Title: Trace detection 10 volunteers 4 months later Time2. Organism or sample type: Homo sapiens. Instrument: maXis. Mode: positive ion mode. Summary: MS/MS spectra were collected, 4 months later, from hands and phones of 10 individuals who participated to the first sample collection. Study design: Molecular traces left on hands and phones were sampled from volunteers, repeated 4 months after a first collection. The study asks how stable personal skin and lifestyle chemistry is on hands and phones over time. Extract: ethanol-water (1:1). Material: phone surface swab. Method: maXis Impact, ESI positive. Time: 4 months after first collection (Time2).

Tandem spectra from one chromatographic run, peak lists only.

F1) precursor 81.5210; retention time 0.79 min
m/z, Height
79.0168, 100.0

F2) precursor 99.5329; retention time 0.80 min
m/z, Height
77.9979, 50.7
78.9305, 40.0
78.9942, 32.2
79.0207, 52.9
82.0118, 35.0
88.0058, 30.7
88.0226, 70.0
90.0110, 35.0
91.0279, 38.6
97.0113, 42.8
97.0291, 100.0

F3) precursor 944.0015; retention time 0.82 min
m/z, Height
312.8707, 14.1
327.0957, 15.4
344.8632, 12.7
443.8545, 18.3
463.4326, 13.7
548.9129, 14.7
551.1346, 14.1
572.4932, 14.7
650.4357, 19.3
663.2841, 15.4
670.9741, 13.7
693.0152, 18.0
762.4129, 22.2
943.9899, 100.0

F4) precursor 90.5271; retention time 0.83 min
m/z, Height
79.0184, 62.9
81.0164, 20.3
88.0049, 21.8
88.0240, 100.0

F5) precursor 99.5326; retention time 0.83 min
m/z, Height
82.0082, 52.7
88.0058, 100.0
88.0255, 52.7
91.0241, 59.8
97.0094, 72.3
97.0283, 66.1
97.9915, 47.3

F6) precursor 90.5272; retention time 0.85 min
m/z, Height
78.9959, 45.8
79.0170, 100.0
79.0331, 44.9
87.9423, 18.6
88.0222, 51.7
88.1122, 29.7

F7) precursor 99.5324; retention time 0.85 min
m/z, Height
79.0189, 90.5
86.9596, 56.7
88.0226, 75.7
88.9436, 39.2
97.0113, 100.0
97.0288, 82.4
98.0018, 29.7

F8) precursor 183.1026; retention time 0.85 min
m/z, Height
97.9716, 33.1
113.9628, 25.3
117.9802, 33.8
137.0300, 19.2
137.0959, 19.6
141.0546, 19.2
141.9581, 53.7
143.9578, 35.9
156.1621, 22.4
159.9708, 100.0
161.9677, 35.6
165.0596, 24.5
167.0137, 22.4
172.0536, 18.5

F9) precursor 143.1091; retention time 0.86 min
m/z, Height
84.9604, 57.0
97.1007, 37.4
99.9700, 27.9
104.0137, 24.6
115.0730, 22.9
116.0036, 34.6
116.0957, 21.8
117.9753, 30.7
125.0653, 33.0
125.0934, 100.0
125.9914, 29.1
131.0466, 34.1
134.0389, 36.3
143.1072, 25.7

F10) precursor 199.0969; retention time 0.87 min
m/z, Height
97.1035, 34.0
111.0839, 50.0
127.0641, 35.9
135.0430, 40.4
137.0580, 31.4
151.9505, 34.6
156.9590, 32.7
158.0079, 36.5
159.0679, 46.1
169.0414, 42.3
179.0703, 44.2
181.0808, 34.6
187.1272, 38.5
199.0931, 100.0

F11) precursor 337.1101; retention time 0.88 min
m/z, Height
125.0586, 75.3
171.1386, 79.2
219.0257, 63.6
219.9840, 68.8
225.0187, 77.9
225.1217, 89.6
278.9177, 64.9
283.9659, 63.6
288.9003, 80.5
296.0990, 72.7
297.0621, 71.4
311.2114, 93.5
329.1903, 72.7
335.2013, 100.0

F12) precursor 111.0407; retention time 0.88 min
m/z, Height
75.0092, 6.3
79.0207, 34.5
88.0215, 63.1
97.0285, 100.0
98.0077, 9.2
99.0151, 28.1
101.0094, 18.0
109.0170, 9.2
111.0441, 26.7

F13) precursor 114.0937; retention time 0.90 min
m/z, Height
85.0677, 11.1
87.0636, 11.1
90.9614, 9.9
90.9766, 14.0
96.0786, 8.2
102.0120, 10.9
103.0256, 11.3
108.9879, 14.2
114.0919, 100.0

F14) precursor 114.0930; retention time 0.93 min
m/z, Height
84.0520, 17.4
87.0599, 18.7
96.0883, 16.5
97.0623, 14.6
114.0921, 100.0

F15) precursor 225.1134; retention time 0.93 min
m/z, Height
100.0377, 35.3
102.0924, 28.4
113.9677, 29.0
131.0079, 27.4
159.9712, 42.6
178.9878, 30.5
180.0571, 33.7
182.9797, 27.9
195.0556, 32.1
201.9645, 32.1
202.1229, 31.6
206.1036, 32.1
222.0344, 31.6
225.1138, 100.0

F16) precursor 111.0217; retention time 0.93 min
m/z, Height
79.0160, 89.6
87.0079, 39.6
88.0039, 49.2
88.0247, 100.0
91.0260, 47.0
96.0142, 41.0
97.0336, 58.9
100.0178, 96.3
109.0211, 50.7

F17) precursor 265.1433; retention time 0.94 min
m/z, Height
98.9835, 100.0
121.0474, 33.5
123.1166, 30.4
139.0363, 39.7
147.0064, 37.9
194.0480, 37.9
194.9917, 33.5
206.0836, 36.0
213.9832, 28.6
220.0077, 36.0
221.0924, 42.8
248.9229, 29.2
255.0930, 41.6
265.1436, 82.6

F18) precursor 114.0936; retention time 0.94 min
m/z, Height
91.0070, 5.0
95.9752, 13.5
97.0663, 11.7
114.0921, 100.0

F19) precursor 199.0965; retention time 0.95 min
m/z, Height
105.0291, 77.5
106.9880, 79.8
115.9650, 57.3
123.0283, 57.3
140.0519, 68.5
140.0802, 61.8
153.0935, 59.5
158.9616, 76.4
163.0764, 60.7
181.0813, 65.2
181.0856, 62.9
181.0958, 100.0
187.1301, 60.7
188.0841, 100.0

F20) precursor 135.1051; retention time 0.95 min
m/z, Height
78.9960, 40.5
88.0226, 100.0
89.0601, 45.2
115.9607, 51.6
117.0908, 43.7
135.1031, 41.3

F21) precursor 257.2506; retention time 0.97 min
m/z, Height
95.0882, 39.2
125.1010, 40.6
143.1090, 37.1
177.0388, 37.8
201.0577, 38.5
215.9967, 37.1
225.0875, 41.3
231.0474, 47.6
233.0604, 40.6
239.1242, 37.8
239.1827, 39.9
248.0226, 44.8
249.1114, 43.4
257.2492, 100.0

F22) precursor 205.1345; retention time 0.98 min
m/z, Height
117.0692, 36.6
132.9926, 33.3
133.0661, 37.3
143.1090, 30.7
159.8068, 31.4
161.9727, 30.7
165.0494, 49.0
168.0674, 32.0
176.0499, 34.0
176.0842, 41.8
188.0737, 100.0
189.1227, 36.6
193.0513, 34.0
196.9950, 31.4

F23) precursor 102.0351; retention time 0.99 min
m/z, Height
75.0109, 15.0
79.0180, 96.3
84.9668, 10.7
88.0231, 100.0
91.0280, 14.6
92.0084, 4.8
92.1268, 12.5
96.0201, 11.6
97.0311, 15.9
100.0327, 27.1

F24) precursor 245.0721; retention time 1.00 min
m/z, Height
133.9698, 50.9
152.0806, 51.9
155.0326, 48.1
167.1012, 47.2
180.0264, 46.3
183.0309, 49.1
184.1122, 50.9
199.0654, 100.0
201.1282, 49.1
202.9954, 46.3
203.0351, 53.7
210.1519, 55.6
236.0657, 56.5
245.0706, 93.5

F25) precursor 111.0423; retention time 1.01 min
m/z, Height
79.0182, 46.7
84.9595, 48.4
88.0236, 100.0
91.0070, 52.4
91.0241, 49.2
91.8901, 18.8
96.0298, 68.0
97.0300, 50.0
99.0141, 45.9
101.9899, 13.1
106.0391, 52.4
109.0211, 49.2
111.0396, 70.5

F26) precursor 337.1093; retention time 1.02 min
m/z, Height
173.0052, 33.9
179.0647, 26.2
212.9916, 35.7
227.0714, 28.6
232.9206, 28.0
233.0694, 28.0
235.9801, 32.2
241.1133, 42.3
265.1035, 41.1
270.0289, 32.7
305.0629, 32.2
313.2264, 28.6
335.1425, 33.9
337.1044, 100.0

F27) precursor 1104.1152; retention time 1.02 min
m/z, Height
181.0796, 26.6
181.8937, 12.7
183.1000, 100.0
184.1040, 12.7
383.0963, 13.0
566.9499, 17.2
585.5430, 15.5
666.0088, 15.5
704.3043, 24.4
807.4554, 12.7
849.1675, 15.2
943.9860, 19.7
972.5651, 15.5
1005.5549, 15.0

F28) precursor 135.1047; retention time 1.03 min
m/z, Height
89.0563, 90.3
97.9920, 73.6
117.9602, 100.0
123.0106, 86.1
135.1044, 86.1

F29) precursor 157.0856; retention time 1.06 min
m/z, Height
97.0681, 10.7
97.9910, 9.6
111.0209, 8.9
115.9685, 16.6
121.0276, 15.7
135.0314, 8.4
136.0462, 8.7
137.0261, 12.0
139.0149, 9.6
139.0737, 8.3
147.0280, 16.7
153.0121, 10.4
155.0151, 10.4
157.0836, 100.0

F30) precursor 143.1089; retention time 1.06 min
m/z, Height
84.9621, 31.3
97.0681, 27.8
97.1000, 22.8
102.0139, 24.3
107.0864, 29.7
116.0399, 26.2
117.0110, 23.5
120.0356, 26.6
122.0984, 25.5
125.0950, 88.0
125.9840, 22.8
126.0994, 23.2
132.0486, 44.8
143.1069, 100.0

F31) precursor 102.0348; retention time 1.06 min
m/z, Height
79.0183, 57.7
79.0631, 9.3
82.0262, 17.6
83.8660, 6.0
84.9616, 14.8
88.0227, 100.0
88.0935, 4.1
91.0270, 16.2
92.1191, 9.9
97.0297, 58.3
98.0313, 16.8
100.0336, 15.4
100.1192, 6.6

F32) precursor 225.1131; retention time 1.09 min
m/z, Height
123.0437, 67.0
137.0929, 75.8
143.9594, 100.0
163.0407, 62.6
165.1235, 70.3
166.0839, 76.9
166.1250, 72.5
167.0651, 93.4
169.0310, 80.2
180.0891, 69.3
184.9806, 76.9
199.0478, 74.7
207.1458, 64.9
209.0425, 72.5

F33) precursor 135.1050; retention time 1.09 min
m/z, Height
76.0383, 83.3
89.0576, 79.2
95.0513, 84.7
115.9671, 47.2
117.0068, 80.6
123.0261, 93.1
123.0415, 79.2
130.0597, 87.5
135.1026, 100.0

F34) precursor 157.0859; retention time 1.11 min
m/z, Height
80.9967, 9.4
108.0135, 9.6
110.0145, 9.4
111.0775, 9.1
112.0761, 10.3
112.9395, 9.6
126.0577, 11.2
137.0253, 19.4
137.0463, 13.8
141.0616, 9.8
141.9874, 10.1
146.1148, 10.6
149.0499, 10.5
157.0847, 100.0

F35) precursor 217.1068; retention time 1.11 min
m/z, Height
156.9888, 21.7
157.0736, 29.6
158.0804, 23.5
159.0327, 25.2
163.0737, 27.0
171.0422, 25.2
180.1184, 27.0
189.1144, 24.8
191.9990, 29.1
193.1036, 23.0
196.0519, 32.2
196.1271, 26.1
207.0617, 23.5
217.1065, 100.0

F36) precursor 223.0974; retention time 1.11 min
m/z, Height
136.1159, 23.3
137.1115, 50.0
141.9637, 41.9
162.9899, 53.5
169.0568, 81.4
170.0442, 23.3
176.9751, 57.0
181.0786, 53.5
186.0398, 57.0
192.1326, 100.0
195.0666, 23.3
205.0191, 26.7
206.9271, 67.4
221.0833, 51.1

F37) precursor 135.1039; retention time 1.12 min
m/z, Height
76.9311, 75.4
104.9923, 73.7
112.9860, 100.0
114.9001, 82.5
117.0950, 80.7
117.9753, 47.4
120.0247, 40.4

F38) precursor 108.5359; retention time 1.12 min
m/z, Height
89.5057, 65.9
92.0599, 56.1
97.5315, 8.1
98.0136, 60.2
98.5116, 100.0
99.5307, 40.6
106.0369, 75.6

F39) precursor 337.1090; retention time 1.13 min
m/z, Height
114.0866, 100.0
181.0893, 84.7
183.1384, 93.0
191.0075, 84.7
199.0280, 75.0
208.0652, 87.5
223.9958, 88.9
228.0469, 73.6
255.0165, 90.3
267.9983, 73.6
287.9503, 90.3
330.1151, 93.0
335.1859, 77.8
335.2257, 87.5

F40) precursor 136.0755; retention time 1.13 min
m/z, Height
89.0638, 86.5
103.0073, 100.0
116.9787, 39.0
118.0661, 66.1
125.9861, 74.6

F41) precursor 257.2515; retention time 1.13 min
m/z, Height
101.0614, 54.2
115.0793, 68.8
143.9959, 46.8
145.1253, 44.9
153.0539, 55.0
169.0128, 47.7
177.0784, 46.8
179.0356, 51.4
199.0617, 54.2
219.0108, 48.6
223.0347, 56.0
224.0077, 44.9
237.0603, 67.0
257.2489, 100.0

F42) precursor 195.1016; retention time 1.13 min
m/z, Height
107.0579, 41.5
110.9810, 46.1
136.0769, 86.1
138.0663, 46.1
153.0712, 52.3
154.9758, 51.6
155.0275, 43.8
164.0816, 53.1
166.0274, 49.2
172.9763, 44.6
173.1072, 49.2
185.0827, 100.0
191.1313, 55.4
195.0986, 64.6

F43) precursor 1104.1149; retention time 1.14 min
m/z, Height
181.0832, 29.3
183.0987, 100.0
184.1064, 36.2
224.1387, 9.7
265.0093, 8.3
466.4320, 7.3
551.8401, 9.9
647.5404, 14.6
770.9319, 10.5
922.0525, 7.7
922.8141, 7.5
943.9938, 22.6
977.9217, 10.7
1006.0022, 7.7

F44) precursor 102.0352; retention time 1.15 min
m/z, Height
79.0171, 100.0
80.1089, 5.1
82.0190, 4.2
84.9601, 14.2
88.0229, 58.1
88.0767, 4.9
88.8986, 5.3
89.0206, 9.3
91.0255, 16.8
92.0637, 10.6
97.0307, 13.5
99.9023, 4.4
99.9341, 5.5
100.0322, 15.5

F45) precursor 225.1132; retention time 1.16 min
m/z, Height
85.1044, 28.7
97.9939, 19.8
116.9787, 22.4
129.0561, 26.1
139.0432, 33.1
154.0626, 19.8
165.0621, 22.4
184.9899, 21.0
203.9946, 21.3
207.1046, 20.2
215.0704, 23.9
217.0801, 25.4
223.1091, 25.0
225.1102, 100.0

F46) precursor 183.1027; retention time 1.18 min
m/z, Height
96.9681, 3.7
107.0538, 3.6
113.9638, 5.8
141.0567, 3.9
141.9592, 18.6
143.9579, 5.7
150.0575, 4.0
155.0785, 4.8
156.1360, 5.2
158.9681, 3.7
159.9694, 13.9
165.0942, 7.0
167.1053, 5.0
183.0999, 100.0

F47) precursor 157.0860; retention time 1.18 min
m/z, Height
97.9932, 30.4
98.9794, 30.4
111.9728, 27.8
121.0736, 33.5
135.0591, 33.5
137.0280, 26.7
143.0113, 31.9
143.1112, 29.8
145.0510, 37.2
147.0255, 30.4
147.0424, 26.2
149.0256, 28.3
155.1068, 34.5
157.0831, 100.0

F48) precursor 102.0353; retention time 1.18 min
m/z, Height
79.0175, 53.8
82.0821, 14.2
84.9594, 8.8
88.0237, 100.0
89.0281, 12.9
91.0278, 11.6
92.9730, 3.4
97.0271, 13.5
100.0344, 15.5
100.0953, 6.7

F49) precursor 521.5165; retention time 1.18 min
m/z, Height
183.0576, 37.1
197.0479, 41.4
236.9959, 51.4
285.0196, 51.4
365.1320, 42.1
405.7171, 45.0
451.9537, 45.0
489.4903, 39.3
498.4991, 87.2
498.9940, 39.3
507.4995, 100.0
508.0047, 39.3
512.0057, 41.4
519.0050, 40.0

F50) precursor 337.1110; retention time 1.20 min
m/z, Height
114.0909, 30.6
137.0929, 26.6
181.0786, 26.1
183.1062, 32.9
187.0292, 26.6
227.0203, 33.3
233.1514, 23.9
256.0697, 35.6
259.1457, 24.8
291.1099, 27.0
293.0997, 31.1
310.9165, 23.9
315.1171, 25.2
337.1062, 100.0

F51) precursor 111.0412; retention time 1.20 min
m/z, Height
79.0136, 26.3
82.9445, 8.5
86.9986, 26.8
88.0244, 14.3
89.0093, 28.6
96.0103, 30.3
97.0309, 100.0
99.0124, 32.6
111.0413, 20.1

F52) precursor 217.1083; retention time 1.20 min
m/z, Height
97.1015, 94.6
101.0634, 81.0
105.0331, 74.3
125.9892, 74.3
127.0383, 94.6
151.0710, 97.3
165.0723, 100.0
168.0595, 91.9
171.9101, 87.8
195.0608, 87.8
196.0575, 82.4
198.0354, 95.9
198.0606, 70.2
199.0702, 77.0

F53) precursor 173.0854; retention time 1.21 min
m/z, Height
84.0046, 54.9
113.0241, 62.2
119.0804, 49.6
128.0214, 56.7
130.0324, 66.7
132.0043, 100.0
142.0680, 60.4
143.9948, 49.6
149.0475, 74.8
150.0150, 89.2
153.0417, 68.5
153.9367, 54.9
167.0239, 52.2
169.0103, 55.9

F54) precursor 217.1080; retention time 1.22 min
m/z, Height
88.9530, 84.6
93.0671, 100.0
125.9862, 60.0
138.9212, 73.8
142.9970, 64.6
143.1089, 81.5
144.0987, 86.1
157.0836, 60.0
171.9962, 92.3
189.0460, 83.1
199.1067, 69.2
201.1450, 60.0
207.1018, 89.3
214.0122, 66.1

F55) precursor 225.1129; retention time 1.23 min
m/z, Height
99.0508, 56.8
109.0232, 47.7
140.9955, 40.9
143.1076, 43.9
167.0651, 65.1
173.1072, 44.7
178.9957, 43.9
182.9716, 43.9
186.0697, 43.9
198.1502, 48.5
201.0688, 37.9
209.1201, 40.2
223.0526, 43.9
225.1137, 100.0

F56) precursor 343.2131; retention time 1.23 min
m/z, Height
105.0351, 23.4
137.0230, 17.6
153.0958, 18.3
181.0438, 22.0
183.0990, 100.0
184.0978, 35.5
191.0405, 22.7
205.0505, 22.3
283.0911, 24.5
301.9839, 20.1
311.3096, 19.4
321.2193, 19.4
341.2691, 18.7
343.2119, 21.6

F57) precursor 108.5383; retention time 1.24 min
m/z, Height
89.5076, 41.2
89.5283, 51.9
91.6079, 53.4
96.0103, 54.2
97.5160, 54.9
98.5106, 100.0
99.0032, 32.8

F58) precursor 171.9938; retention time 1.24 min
m/z, Height
84.9576, 32.8
113.0707, 50.0
114.0879, 36.2
125.9871, 100.0
132.0040, 30.5
137.0230, 31.0
139.0338, 31.6
143.1113, 29.3
143.9960, 32.2
150.0142, 51.7
151.0417, 32.8
155.1120, 38.5
162.0764, 35.1
166.9879, 30.5

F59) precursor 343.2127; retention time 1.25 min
m/z, Height
106.0391, 16.9
127.0697, 16.0
143.1090, 14.8
149.0646, 14.8
183.0996, 100.0
221.0125, 18.1
248.8727, 15.7
250.0105, 18.4
254.8419, 16.9
257.1154, 16.0
267.1554, 15.7
282.9908, 15.7
287.9708, 19.0
293.1237, 14.8

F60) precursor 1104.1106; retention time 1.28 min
m/z, Height
181.0975, 7.0
183.0633, 9.4
183.0978, 100.0
184.1035, 17.2
185.1046, 10.2
279.1539, 6.9
374.9946, 8.7
644.8499, 8.5
711.6812, 7.0
754.8217, 7.2
809.9064, 9.0
931.1711, 8.1
943.9584, 13.6
944.0129, 8.1

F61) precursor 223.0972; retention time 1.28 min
m/z, Height
97.9930, 49.5
111.0399, 54.5
127.0003, 47.5
133.0868, 67.3
141.9592, 100.0
152.0389, 53.5
160.9662, 43.6
163.0688, 46.5
181.0573, 47.5
181.0841, 54.5
183.0903, 60.4
186.0400, 64.4
190.1203, 64.4
205.0849, 50.5

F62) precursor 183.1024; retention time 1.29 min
m/z, Height
97.9673, 4.7
98.0530, 2.8
100.0695, 2.6
113.9656, 4.6
117.9799, 8.0
125.0601, 4.0
138.1015, 2.8
141.9606, 13.1
142.9597, 4.4
143.9613, 4.3
156.1553, 2.7
159.9713, 7.9
167.0908, 2.8
183.0998, 100.0

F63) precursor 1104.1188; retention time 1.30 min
m/z, Height
181.0790, 32.2
183.0998, 100.0
184.1039, 36.3
185.1082, 21.6
281.0689, 14.0
421.9351, 20.5
424.4366, 20.2
448.2174, 23.6
452.2080, 18.2
457.1178, 19.2
605.5031, 17.8
782.7250, 17.8
899.0945, 23.3
943.9797, 31.5

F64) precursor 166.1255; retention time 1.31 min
m/z, Height
84.9614, 40.7
101.9678, 46.6
120.0815, 43.2
124.0281, 39.8
125.9872, 100.0
135.0407, 52.5
140.0071, 47.5
143.0233, 61.0
143.9926, 62.7
145.0493, 50.8
148.9407, 41.5
155.0586, 65.2
162.0132, 47.5
164.1761, 43.2

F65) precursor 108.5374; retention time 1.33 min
m/z, Height
81.0164, 100.0
89.0188, 49.3
95.0358, 91.5

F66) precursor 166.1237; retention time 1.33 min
m/z, Height
84.9608, 74.1
108.0859, 34.3
117.9559, 36.4
125.0631, 49.0
125.9932, 28.7
126.0488, 44.8
126.9912, 31.5
133.0890, 35.7
144.0017, 100.0
148.0846, 39.2
148.1138, 90.9
149.0160, 32.2
149.9528, 30.8
166.1240, 39.2

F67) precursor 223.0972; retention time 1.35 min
m/z, Height
97.9683, 32.3
99.0448, 40.0
100.0257, 33.5
101.9477, 30.3
159.9401, 31.6
165.0506, 29.7
170.0520, 38.1
181.0841, 34.2
182.0950, 34.8
183.1035, 34.8
192.1480, 38.1
204.1083, 40.6
207.0274, 47.1
223.0934, 100.0

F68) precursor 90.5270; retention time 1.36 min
m/z, Height
75.0091, 24.3
79.0173, 100.0
88.0234, 30.8
88.0524, 6.5
89.0056, 13.4

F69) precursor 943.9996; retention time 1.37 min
m/z, Height
240.1036, 15.0
415.4519, 15.3
442.4802, 18.1
496.8980, 14.0
585.1574, 13.7
591.5391, 17.8
616.0677, 16.5
634.0392, 15.6
659.8951, 18.1
738.9609, 15.6
771.9933, 14.6
776.8948, 19.0
777.5439, 13.7
943.9989, 100.0

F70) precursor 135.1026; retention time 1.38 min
m/z, Height
89.0590, 77.6
102.9569, 64.2
113.9633, 83.6
127.0427, 100.0

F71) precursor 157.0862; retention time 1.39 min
m/z, Height
82.0947, 13.4
92.0294, 11.4
95.9732, 13.2
97.0936, 13.2
111.0796, 9.5
114.9726, 6.9
115.9692, 7.6
121.0648, 11.4
133.0682, 10.2
137.0276, 13.2
138.0616, 12.3
139.0737, 35.4
146.0414, 14.3
157.0833, 100.0

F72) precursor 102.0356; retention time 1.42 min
m/z, Height
79.0177, 72.2
88.0095, 56.5
88.0238, 95.7
91.0355, 54.8
97.0271, 49.6
100.0317, 100.0

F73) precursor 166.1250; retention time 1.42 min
m/z, Height
102.9711, 26.8
110.0334, 28.8
111.0414, 29.3
120.9423, 31.7
125.9856, 62.0
130.9642, 32.7
130.9680, 27.8
143.0019, 31.2
143.0413, 29.8
146.0403, 30.2
148.1101, 65.4
149.1159, 28.3
162.0044, 28.3
166.1214, 100.0

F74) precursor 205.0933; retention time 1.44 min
m/z, Height
97.0623, 79.8
98.0708, 37.4
105.0311, 39.6
111.0419, 36.7
118.0402, 40.3
125.0965, 47.5
140.9601, 38.1
145.9319, 42.5
146.0620, 39.6
147.0450, 36.7
168.0131, 41.0
188.0724, 100.0
194.9889, 34.5
196.0770, 39.6

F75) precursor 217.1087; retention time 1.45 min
m/z, Height
147.9901, 27.5
154.9929, 22.1
156.9889, 24.2
171.0240, 21.3
172.1424, 23.4
181.1215, 28.7
184.1148, 22.9
189.0241, 29.5
195.0473, 25.8
198.9860, 24.6
199.0590, 25.0
201.1253, 23.8
210.0479, 20.5
217.1068, 100.0

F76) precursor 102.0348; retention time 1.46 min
m/z, Height
79.0173, 100.0
81.0128, 14.3
82.9083, 3.7
84.9597, 21.5
88.0236, 85.9
91.0279, 28.2
92.8791, 13.5
92.9558, 9.8
93.0057, 15.0
97.0266, 31.9
98.0294, 14.3
99.9243, 5.2
100.0342, 11.1
100.0616, 5.0

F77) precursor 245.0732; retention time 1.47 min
m/z, Height
97.1035, 36.1
137.1279, 36.8
165.0443, 36.8
170.0858, 44.4
181.0505, 60.4
181.0656, 100.0
185.0910, 50.0
196.0743, 36.8
202.9962, 42.4
210.1461, 37.5
211.0761, 46.5
212.2313, 40.3
216.0464, 36.1
217.0715, 36.1

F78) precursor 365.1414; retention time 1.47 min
m/z, Height
183.1006, 100.0
188.0732, 61.6
193.0568, 58.0
207.0933, 46.4
219.0287, 47.3
223.0944, 44.6
292.0990, 48.2
292.8785, 49.1
303.1830, 50.9
305.1812, 47.3
317.0066, 50.0
321.1410, 45.5
321.2159, 47.3
331.3243, 50.0

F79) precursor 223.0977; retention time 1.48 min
m/z, Height
97.9733, 21.5
111.1152, 19.0
130.9625, 21.1
141.9631, 21.1
145.8795, 26.2
160.9841, 29.4
173.0997, 20.8
177.0973, 19.0
188.1280, 22.2
193.0819, 21.1
198.9667, 16.5
200.1334, 19.7
205.0971, 18.3
223.0937, 100.0

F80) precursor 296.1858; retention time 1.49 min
m/z, Height
110.1066, 34.1
151.1056, 27.3
152.0661, 27.3
183.0989, 100.0
184.1070, 27.3
197.0092, 29.5
239.2353, 29.5
267.0354, 34.7
270.1111, 29.5
275.0561, 29.0
277.1991, 34.1
279.1708, 26.7
279.9128, 26.1
293.1821, 33.0

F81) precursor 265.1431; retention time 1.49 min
m/z, Height
83.0915, 77.9
98.9836, 80.9
109.0608, 73.5
137.0978, 73.5
143.0568, 76.5
143.1092, 89.7
148.1090, 72.0
163.0385, 75.0
167.0909, 75.0
171.0920, 100.0
176.1187, 91.1
201.0831, 77.9
219.0408, 72.0
257.0520, 70.5

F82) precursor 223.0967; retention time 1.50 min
m/z, Height
117.0930, 26.2
141.9592, 29.0
159.0832, 25.8
159.9672, 26.7
180.1187, 26.2
181.9261, 41.6
183.1060, 27.1
190.0904, 33.0
192.0214, 26.7
195.1309, 33.5
205.9866, 26.7
207.1410, 31.7
219.0702, 33.9
223.0939, 100.0

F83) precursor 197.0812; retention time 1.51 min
m/z, Height
106.9902, 45.5
125.0143, 51.2
132.0008, 100.0
137.0582, 35.8
141.0903, 37.4
154.0135, 46.3
154.9758, 35.8
156.9667, 48.0
164.9882, 48.0
167.0551, 44.7
178.1051, 52.1
181.0548, 52.8
183.1227, 61.0
185.0290, 46.3

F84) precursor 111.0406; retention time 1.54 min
m/z, Height
78.9783, 61.6
79.0207, 48.5
88.0039, 67.7
88.0235, 100.0
97.0388, 66.7
98.0215, 65.7
99.0175, 55.6
100.0140, 64.6
100.0297, 65.7
100.9594, 19.2
109.0191, 65.7

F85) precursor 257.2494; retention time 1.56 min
m/z, Height
108.0156, 35.3
125.0920, 75.3
133.0339, 35.3
140.0424, 37.1
163.0789, 30.0
186.0073, 48.2
191.0709, 36.5
201.1931, 31.8
205.0363, 35.9
213.0206, 30.6
219.0905, 37.6
225.0844, 31.8
241.1256, 43.5
257.2525, 100.0

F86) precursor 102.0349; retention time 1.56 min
m/z, Height
79.0182, 99.4
79.0384, 3.4
80.0163, 18.4
84.9615, 17.8
88.0230, 100.0
89.0181, 19.0
91.0222, 19.8
97.0303, 57.8
100.0337, 11.9

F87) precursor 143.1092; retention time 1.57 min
m/z, Height
74.9506, 5.3
84.9604, 11.5
91.0545, 5.9
97.1016, 5.2
102.0140, 6.2
107.0870, 17.8
115.9650, 5.8
117.9656, 5.3
118.9653, 5.2
120.0532, 6.2
125.0975, 35.5
125.9856, 13.0
129.0426, 5.3
143.1073, 100.0

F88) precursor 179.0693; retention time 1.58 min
m/z, Height
120.0771, 42.1
123.0438, 40.5
137.0767, 49.6
139.9647, 37.2
143.1086, 81.8
150.0127, 40.5
154.9855, 37.2
155.9682, 39.7
162.0820, 48.8
162.9341, 52.9
169.0544, 49.6
170.0806, 37.2
171.0824, 100.0
179.0701, 46.3

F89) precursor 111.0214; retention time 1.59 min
m/z, Height
79.0172, 48.9
87.1156, 17.3
88.0021, 30.9
88.0207, 34.5
88.0562, 46.8
90.0073, 29.5
91.0241, 41.7
99.0160, 38.1
99.9441, 41.7
100.0120, 100.0
101.0134, 36.7
102.0321, 41.7
107.9660, 32.4
109.0315, 53.2

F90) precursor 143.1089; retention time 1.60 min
m/z, Height
84.9606, 14.3
85.0649, 5.4
97.1021, 15.5
106.9509, 6.2
107.0862, 6.4
117.9786, 5.3
120.0400, 5.5
123.0194, 9.3
124.0059, 5.5
125.0955, 51.3
125.9852, 11.1
126.1001, 5.8
140.0000, 8.1
143.1078, 100.0

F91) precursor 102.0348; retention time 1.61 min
m/z, Height
79.0176, 88.6
81.0128, 17.2
82.0227, 24.3
82.0371, 20.8
84.9246, 6.4
84.9602, 19.9
88.0247, 100.0
88.0487, 2.9
91.0282, 35.1
97.0279, 35.4
97.1094, 3.8
100.0337, 22.2
